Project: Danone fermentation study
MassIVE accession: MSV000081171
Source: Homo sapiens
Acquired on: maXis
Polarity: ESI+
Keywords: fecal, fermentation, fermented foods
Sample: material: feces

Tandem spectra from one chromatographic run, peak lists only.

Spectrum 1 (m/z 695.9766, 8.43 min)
81.0313 20
87.0448 100
158.9646 16
183.0602 29
203.1283 17
226.9489 39
229.1468 52
233.0827 18
261.1424 26
277.1702 16
284.7185 28
337.1101 24
661.9402 23
675.4558 53
676.4644 33
692.0298 16
693.4704 31
693.5078 23

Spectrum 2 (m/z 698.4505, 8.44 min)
87.0443 5
175.1486 1
200.1266 2
218.9213 1
226.9511 4
399.2395 1
516.3318 1
618.3976 1
646.4245 1
675.4615 3
675.9543 3
695.4499 1
695.5317 1
695.9336 1
695.9773 5
696.4742 5
696.5482 1
698.4531 100

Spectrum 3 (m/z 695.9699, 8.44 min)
87.0452 100
158.9697 16
216.9272 23
226.9512 59
229.1425 25
316.2121 18
337.1007 18
341.1964 15
352.8837 18
379.1588 15
646.4338 19
652.9490 18
675.4512 22
675.9537 22
692.4708 29
693.1684 15
693.4545 25
695.9745 74

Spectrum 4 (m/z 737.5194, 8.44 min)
99.0814 20
117.0906 29
166.1301 21
175.1326 29
186.1263 19
226.9554 30
291.2123 19
305.8701 20
337.1009 18
409.2652 24
438.2946 45
447.2897 17
467.3033 33
496.3347 30
525.8594 18
735.4895 100
735.9901 69
737.5137 37

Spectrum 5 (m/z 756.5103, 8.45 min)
158.9628 2
216.9243 2
244.1672 2
331.2090 3
331.2310 2
365.1366 2
389.2522 5
445.2392 2
505.3364 3
506.3377 2
563.3656 2
679.4680 2
721.0051 2
737.5026 2
746.5239 3
754.0282 5
754.5314 11
756.5127 100

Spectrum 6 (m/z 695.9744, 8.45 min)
87.0437 80
184.8894 27
203.1269 27
216.9180 21
226.1196 21
226.9569 24
233.1746 16
360.2198 16
362.9287 17
420.8867 27
533.3162 20
646.4287 19
658.2842 18
675.4577 49
675.9446 21
692.4431 21
693.4748 46
695.9767 100

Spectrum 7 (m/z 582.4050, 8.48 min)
81.0345 2
115.1127 2
158.9646 3
173.1539 3
184.8914 5
214.1614 3
226.9491 2
330.7097 2
339.9594 2
344.8491 2
539.3352 2
579.3433 2
579.4406 4
579.6806 2
579.9313 7
580.3714 2
580.4474 8
582.4053 100

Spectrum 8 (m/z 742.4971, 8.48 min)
87.0448 6
115.0742 5
117.0919 6
157.1204 7
215.1446 7
389.2504 7
447.2939 6
467.3055 6
496.3306 9
505.3306 5
525.3560 6
621.4193 6
679.4649 10
719.4869 11
739.5076 7
740.0228 8
740.5159 6
742.5004 100

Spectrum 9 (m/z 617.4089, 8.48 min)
143.1205 4
184.8874 4
215.1618 4
244.1621 3
275.1996 3
333.1610 4
337.1084 6
582.3989 7
594.4000 3
614.3453 6
614.3810 4
614.9263 8
615.3930 4
615.4404 10
615.5136 4
615.5931 4
615.6259 4
617.4061 100

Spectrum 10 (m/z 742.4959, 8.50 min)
117.0930 9
226.9527 3
302.2174 3
371.2426 4
409.7720 3
438.7938 4
447.2927 6
467.8027 4
505.3292 3
563.3853 3
679.4670 4
719.4954 6
720.0095 5
737.5095 4
738.5237 4
740.0291 5
740.5302 4
742.4950 100

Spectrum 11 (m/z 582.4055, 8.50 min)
100.0397 2
117.1173 2
138.1041 2
173.1495 2
184.8923 2
226.9494 2
267.1486 2
272.1913 2
301.2198 2
330.2444 3
355.2947 2
369.2619 2
388.8376 2
485.3389 3
579.4310 2
579.6721 2
580.4562 8
582.4058 100

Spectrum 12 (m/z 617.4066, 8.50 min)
90.9780 5
99.0787 5
158.9623 6
184.8900 7
226.9522 6
278.9296 5
337.1095 5
338.1108 6
531.2639 5
582.4136 4
582.8961 5
583.4015 4
614.5287 5
614.9200 10
615.4205 18
615.4594 9
615.5854 9
617.4091 100

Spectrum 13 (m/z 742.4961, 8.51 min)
87.0442 3
117.0906 4
226.9526 3
305.8743 5
363.9182 6
371.2477 3
389.2513 3
563.3739 3
619.4034 3
679.4806 3
719.4976 8
719.9946 6
737.5190 3
738.5351 3
739.4855 3
740.0293 5
740.5063 5
742.4979 100

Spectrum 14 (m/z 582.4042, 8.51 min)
75.0449 2
101.0976 2
115.1124 4
173.1530 4
214.1656 2
226.9488 4
243.1743 3
301.2239 2
365.1447 2
445.3103 2
546.4113 2
559.8429 3
564.3662 3
573.3983 2
579.3138 3
580.4150 5
580.4621 4
582.4051 100

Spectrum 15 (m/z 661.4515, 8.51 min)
80.9497 3
157.1214 6
184.8873 4
233.0835 5
235.1609 4
252.8807 8
309.2182 3
309.2789 5
320.8687 4
427.7782 3
458.8546 3
640.4294 5
640.9216 3
658.4369 8
658.7517 6
659.4568 10
659.5011 6
661.4554 100

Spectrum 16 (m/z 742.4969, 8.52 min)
81.0328 3
87.0434 4
99.0815 5
101.0968 4
215.1471 4
244.1676 4
247.8352 5
267.1731 4
497.8282 3
505.3315 6
619.4164 4
679.4668 3
690.4876 4
719.5059 7
737.5004 6
740.0228 5
740.5074 6
742.4947 100

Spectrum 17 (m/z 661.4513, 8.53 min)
90.9774 3
99.0795 5
184.8889 5
206.1446 4
233.0789 5
235.1565 3
292.9409 4
309.2751 5
322.7323 3
362.9191 3
370.2501 3
525.8354 3
617.5294 3
658.5026 3
658.9814 6
659.4822 5
659.6571 3
661.4532 100

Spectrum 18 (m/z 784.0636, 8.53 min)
117.0906 33
158.9666 11
244.1665 12
273.1879 14
302.7177 14
447.2895 11
447.3066 12
563.3848 17
588.5278 13
588.5581 16
622.4189 15
750.5856 16
780.0047 12
780.4661 19
780.5117 29
781.5306 15
781.6161 14
784.0701 100

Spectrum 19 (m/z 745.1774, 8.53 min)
99.0812 3
117.0902 3
306.2097 2
447.2972 3
563.3696 2
679.4646 2
719.4950 6
720.4938 3
737.5015 3
741.4855 7
741.9892 8
742.3534 2
742.4990 48
742.9995 49
743.1891 5
743.5023 21
743.6095 2
745.1813 100

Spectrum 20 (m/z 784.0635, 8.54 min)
117.0918 25
175.1307 13
186.1240 12
244.1696 13
260.2352 9
273.1834 10
365.1289 10
389.2486 14
447.2915 17
505.3355 10
563.3818 16
606.5476 12
621.4322 15
679.4588 10
750.5843 14
780.4651 9
781.5604 14
784.0679 100

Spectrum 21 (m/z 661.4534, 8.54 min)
99.0796 5
157.1231 3
184.8875 4
184.9244 2
226.9523 2
302.1794 2
318.8658 2
338.1105 2
377.2580 2
439.2220 2
476.4832 2
496.8295 3
658.9747 5
659.2816 2
659.4011 3
659.4750 6
659.9289 2
661.4510 100

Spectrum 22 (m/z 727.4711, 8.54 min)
87.0458 14
99.0814 4
117.0893 5
175.1360 8
184.8879 8
186.1248 5
229.1426 5
233.1685 5
287.6816 4
312.2495 5
704.4875 6
704.9746 4
724.9963 9
725.4515 5
725.4947 21
725.5649 5
725.8284 4
727.4723 100

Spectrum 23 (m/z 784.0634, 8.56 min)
117.0913 49
157.1204 18
175.1311 39
186.1248 30
389.2596 20
447.2929 35
505.3305 53
563.3784 30
619.4022 19
621.4123 26
661.4367 17
679.4573 30
737.5074 27
738.4995 18
775.5470 22
780.4571 21
781.5739 21
784.0624 100

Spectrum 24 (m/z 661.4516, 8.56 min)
99.0806 5
158.9614 4
184.8910 6
200.1357 3
218.8978 5
233.0791 4
235.1581 4
252.8727 6
264.1869 3
320.8659 7
388.8428 4
403.2608 5
625.4216 3
639.7707 3
641.1326 3
658.4407 7
659.4867 7
661.4545 100

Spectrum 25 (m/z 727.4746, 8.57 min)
87.0451 7
108.0860 2
117.0893 3
137.1076 3
184.8858 2
200.1226 2
203.1248 2
215.1495 2
226.9447 2
244.1721 2
337.1046 2
704.4679 2
704.9639 2
724.5016 2
724.9972 15
725.4990 16
725.5789 1
727.4761 100

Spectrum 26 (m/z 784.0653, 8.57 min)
81.0309 15
117.0913 30
233.1752 16
244.1673 17
302.2090 17
331.2211 19
389.2532 35
447.2997 27
505.3342 36
563.3788 39
621.4237 52
679.4608 28
737.5057 24
775.5470 21
776.0435 14
781.4628 15
781.5668 17
784.0624 100

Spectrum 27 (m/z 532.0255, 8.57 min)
81.0143 6
81.0703 5
184.8901 4
216.9175 6
226.9563 22
233.1478 5
244.1718 6
255.9910 5
326.9464 5
329.6671 5
423.2159 4
429.2495 4
467.3065 4
497.7532 5
497.9637 5
498.6916 5
530.3652 7
532.0266 100

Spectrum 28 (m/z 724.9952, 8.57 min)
87.0451 58
101.0986 15
117.0915 27
145.0845 17
175.1378 15
183.0621 16
184.8899 25
195.1492 23
313.2092 17
420.8863 16
699.4709 15
704.4658 38
704.9770 38
705.4679 30
722.1420 12
722.4639 16
722.5142 20
724.9974 100

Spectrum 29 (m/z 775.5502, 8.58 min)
99.0815 42
101.0974 46
115.0758 34
117.0919 79
175.1336 61
186.1234 100
215.1454 69
244.1659 95
273.1893 73
302.2123 58
331.2309 40
389.2515 64
447.2946 36
505.3366 37
506.3456 37
563.3755 46
621.4211 80
737.5110 45

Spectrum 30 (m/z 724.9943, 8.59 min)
87.0448 51
117.0877 32
175.1319 13
184.8876 13
203.1281 14
226.9519 11
233.1746 14
234.8328 17
258.1658 14
338.1089 11
374.7175 10
631.4261 13
675.4453 24
704.4656 28
704.9726 23
705.4788 29
721.4843 22
724.9992 100

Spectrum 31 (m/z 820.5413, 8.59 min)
184.8892 4
226.9510 20
337.1107 8
409.2696 5
555.4003 4
737.4937 6
744.8477 5
785.5483 14
786.0424 13
786.4262 9
786.4692 4
786.5425 100
787.0478 77
787.5495 41
788.0392 15
789.0629 6
793.5281 5
816.5472 4

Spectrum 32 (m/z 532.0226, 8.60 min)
81.0677 4
109.0992 3
158.9635 11
184.8883 5
185.1340 3
226.9504 14
259.1158 3
269.8674 4
271.1449 5
282.2860 3
295.1480 3
302.2080 3
365.1413 3
374.9376 3
389.2798 6
465.9822 6
530.3472 5
532.0236 100

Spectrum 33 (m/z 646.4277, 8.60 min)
99.0803 5
158.9620 5
226.9544 4
228.1484 4
273.2157 5
291.9443 5
306.1964 4
337.1036 74
623.9269 5
626.4200 5
632.4503 4
642.9985 4
643.3456 5
643.4856 7
643.9518 6
644.5971 6
644.9274 8
646.4294 100

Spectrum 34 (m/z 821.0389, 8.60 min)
226.9538 11
389.2442 5
422.3020 4
758.6769 4
785.4875 5
785.5374 6
786.0268 14
786.4272 4
786.5380 100
786.9720 6
787.0459 98
787.4507 4
787.5435 26
788.0408 14
817.5579 7
817.5941 5
817.6661 4
818.5817 5

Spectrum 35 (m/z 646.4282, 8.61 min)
87.0433 2
108.0913 3
157.1212 3
226.9502 6
322.2214 3
337.1048 28
376.9190 3
488.3095 3
542.9460 3
601.1374 3
623.4352 4
643.3369 4
643.3820 3
643.4359 5
643.9530 22
644.4619 9
644.6237 3
646.4308 100

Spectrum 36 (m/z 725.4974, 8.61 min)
87.0451 100
115.0758 17
117.0919 36
175.1313 19
184.8867 23
200.1246 29
226.9540 25
233.1787 33
252.8777 32
255.2155 19
337.0975 16
650.4104 16
685.4415 18
704.4744 35
704.9622 31
721.4563 21
722.5126 30
723.5135 21

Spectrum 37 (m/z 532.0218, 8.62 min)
90.9780 15
134.0914 5
135.0794 6
152.0803 6
158.9633 14
184.8842 7
226.9518 35
248.1671 9
294.9023 6
311.2187 5
362.9353 6
456.8152 6
513.4966 8
529.3279 6
529.3872 9
529.6934 6
530.3291 11
532.0225 100

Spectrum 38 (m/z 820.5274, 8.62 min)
216.9221 10
325.2161 9
336.9182 7
737.5039 8
745.1608 7
785.5319 42
786.0341 24
786.4484 7
786.5405 81
786.9658 7
787.0411 100
787.5473 52
788.0513 19
789.0342 10
816.0511 7
816.5584 13
817.0660 12
817.4893 8

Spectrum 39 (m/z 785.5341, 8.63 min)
117.0893 8
186.1212 2
244.1664 3
302.2087 5
302.7113 2
365.1370 3
389.2543 3
447.2951 5
505.3319 3
563.3807 4
621.4177 5
679.4637 5
737.5033 3
744.8536 3
775.5469 3
783.0460 4
783.5657 6
785.5318 100

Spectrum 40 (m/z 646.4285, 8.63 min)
99.0821 3
157.1198 3
177.1218 5
216.9204 3
226.8741 3
227.1254 3
235.1633 5
337.1061 40
366.1420 3
388.8516 3
411.1548 2
411.2730 2
503.3402 2
620.9914 2
623.4250 7
643.4677 4
644.4531 8
646.4289 100

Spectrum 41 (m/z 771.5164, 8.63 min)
99.0799 9
117.0907 10
175.1363 10
185.1185 13
215.1462 15
226.9562 14
243.1630 9
302.2113 14
337.1101 12
447.2930 15
505.3352 9
679.4634 9
744.8451 18
745.1823 41
745.5168 18
746.1805 9
748.5128 21
771.5174 100

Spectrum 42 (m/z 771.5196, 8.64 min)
115.0752 4
117.0922 7
186.1244 6
215.1475 5
226.9538 13
244.1655 6
505.3307 8
677.4509 5
744.8531 12
745.1855 15
745.5163 19
745.8549 11
746.1876 8
748.5172 7
749.0100 5
769.0384 10
769.5375 11
771.5182 100

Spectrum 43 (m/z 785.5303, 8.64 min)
115.0771 4
175.1354 4
273.1909 4
331.2329 3
337.0988 6
338.1168 3
365.1335 10
389.2521 4
447.2961 3
505.3333 3
563.3747 3
677.4500 3
737.5126 3
782.5770 4
783.0633 3
783.5172 4
783.5677 6
785.5357 100

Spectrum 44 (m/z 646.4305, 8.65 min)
206.1402 6
226.9505 6
235.1622 3
265.2714 3
320.8633 3
337.1040 42
378.8224 3
608.2336 3
611.4584 4
623.4303 3
624.4197 3
631.1569 3
643.3572 3
643.9108 5
643.9536 9
644.4478 3
644.5376 3
646.4279 100

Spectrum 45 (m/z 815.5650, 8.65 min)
117.0912 6
200.9541 5
226.9535 9
273.1766 5
371.2438 4
409.7793 6
438.2990 7
496.3270 5
505.3450 6
661.4564 5
785.5338 6
786.5348 17
787.0496 7
788.0425 5
812.5317 4
813.5971 9
814.0634 6
815.5653 100

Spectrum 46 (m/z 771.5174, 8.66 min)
87.0451 5
117.0901 4
186.1239 3
226.9501 7
244.1675 5
273.1886 7
302.2057 3
447.2994 3
498.9030 3
744.8493 7
745.1818 10
745.5143 9
745.8560 4
748.5197 6
749.0224 6
769.0337 9
769.5438 10
771.5193 100

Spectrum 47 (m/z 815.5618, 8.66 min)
117.0917 6
158.9644 5
226.9442 7
305.8816 3
360.2525 3
429.2879 4
438.2940 4
447.2937 5
467.3073 4
526.3540 4
772.0384 5
778.4929 3
786.0411 4
786.5399 7
812.5570 4
813.1028 5
813.5842 3
815.5648 100

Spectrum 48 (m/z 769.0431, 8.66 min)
158.9643 10
184.8911 9
226.9530 32
362.9251 11
503.3182 7
505.3396 10
744.8451 62
745.1841 100
745.5135 50
745.8442 30
748.5203 27
749.0096 17
749.5240 8
765.1861 8
765.4985 13
765.5301 12
765.7972 7
769.0440 33

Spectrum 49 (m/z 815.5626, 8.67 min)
117.0903 3
175.1326 3
215.1334 1
226.9486 2
267.1750 1
273.1803 2
344.9030 1
371.2400 1
389.2551 2
467.3198 1
496.3234 1
505.3290 2
525.3506 1
786.5394 3
804.5718 1
813.0862 6
813.5909 6
815.5613 100

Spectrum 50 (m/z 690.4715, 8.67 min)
87.0444 6
99.0702 3
99.0852 3
186.9065 3
216.9188 4
296.9110 3
352.7917 3
431.9248 3
550.7015 5
686.8074 3
687.1397 5
687.4796 4
687.5299 8
688.0200 7
688.4585 7
688.5578 4
688.7943 4
690.4727 100

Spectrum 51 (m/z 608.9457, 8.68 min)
101.0978 32
158.9670 49
173.1522 97
200.9559 66
214.1590 100
226.9508 47
231.1993 51
268.9718 39
324.9190 41
331.2288 34
336.9301 89
404.9164 62
423.3571 32
461.2318 33
605.3701 37
605.4382 45
606.3895 42
607.4420 38

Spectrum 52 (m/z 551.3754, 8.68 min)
99.0663 32
186.1185 28
215.1480 31
226.9389 27
227.0809 30
237.1115 30
243.9424 47
253.8812 32
254.2423 29
255.9986 27
282.3044 40
298.3511 53
331.2238 33
494.5293 32
502.7626 45
548.5448 41
549.3517 35
549.4064 100

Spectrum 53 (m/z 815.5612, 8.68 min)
117.0922 2
175.1296 1
226.9484 1
233.1786 1
267.1749 1
273.1822 1
389.2571 1
390.2563 1
487.3226 1
621.4116 1
737.4969 1
786.5350 1
787.0292 1
795.5423 2
804.5689 1
813.0865 6
813.5886 6
815.5624 100

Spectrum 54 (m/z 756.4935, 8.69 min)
87.0439 11
117.0928 3
161.1349 3
216.9237 3
226.9606 3
247.1586 3
287.1823 3
337.1057 25
338.1065 6
475.2992 3
734.0073 3
753.4733 4
754.0150 16
754.2213 3
754.5205 13
754.6206 5
754.8488 6
756.4962 100

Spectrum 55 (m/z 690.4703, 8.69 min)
158.9634 3
184.8908 3
213.1054 4
226.9571 3
284.8195 3
286.8584 3
293.2133 4
346.7898 3
559.2403 3
620.4138 3
679.9671 3
686.9444 3
687.4726 3
687.5328 3
687.9877 5
688.4568 7
688.5285 3
690.4714 100

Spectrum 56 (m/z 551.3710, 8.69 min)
90.9749 5
117.0908 7
141.0766 7
227.1426 5
298.3555 6
316.8521 6
336.9259 6
338.1094 7
346.7865 8
409.7047 5
438.8026 6
467.3344 9
499.3044 7
512.1576 5
535.5126 4
549.3311 5
549.3793 7
551.3680 100

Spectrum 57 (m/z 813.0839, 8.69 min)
99.0830 19
159.1433 17
175.1319 24
186.0577 15
226.9529 22
235.1576 16
313.2011 24
337.1042 17
360.2471 17
445.2795 27
447.2940 27
737.5026 33
795.5455 23
809.4667 15
809.5934 15
810.5616 15
811.5778 23
813.0760 100

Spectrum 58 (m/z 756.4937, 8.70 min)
87.0457 8
145.0883 2
200.1144 1
200.9559 1
258.1638 2
337.1035 11
338.1086 2
704.4672 1
705.4849 1
733.4976 4
733.9936 3
753.5172 2
754.0162 14
754.1805 3
754.5178 15
754.6241 1
754.8433 4
756.4945 100

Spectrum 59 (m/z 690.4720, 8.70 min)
90.9759 2
99.0804 3
157.1237 3
216.9194 3
284.8190 2
337.1067 2
420.8998 4
448.2953 3
544.3661 2
556.7801 2
686.7836 2
687.1436 3
687.4553 4
687.5640 2
687.9934 4
688.3923 2
688.5059 7
690.4734 100

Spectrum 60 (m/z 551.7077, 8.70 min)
81.0324 6
101.0971 3
117.0923 7
215.1467 3
226.9566 4
233.1736 3
237.1604 3
273.2059 4
296.2580 3
337.1180 6
353.2772 3
430.2296 4
448.3178 3
496.2508 3
518.0721 4
545.7676 3
549.4175 7
551.7056 100
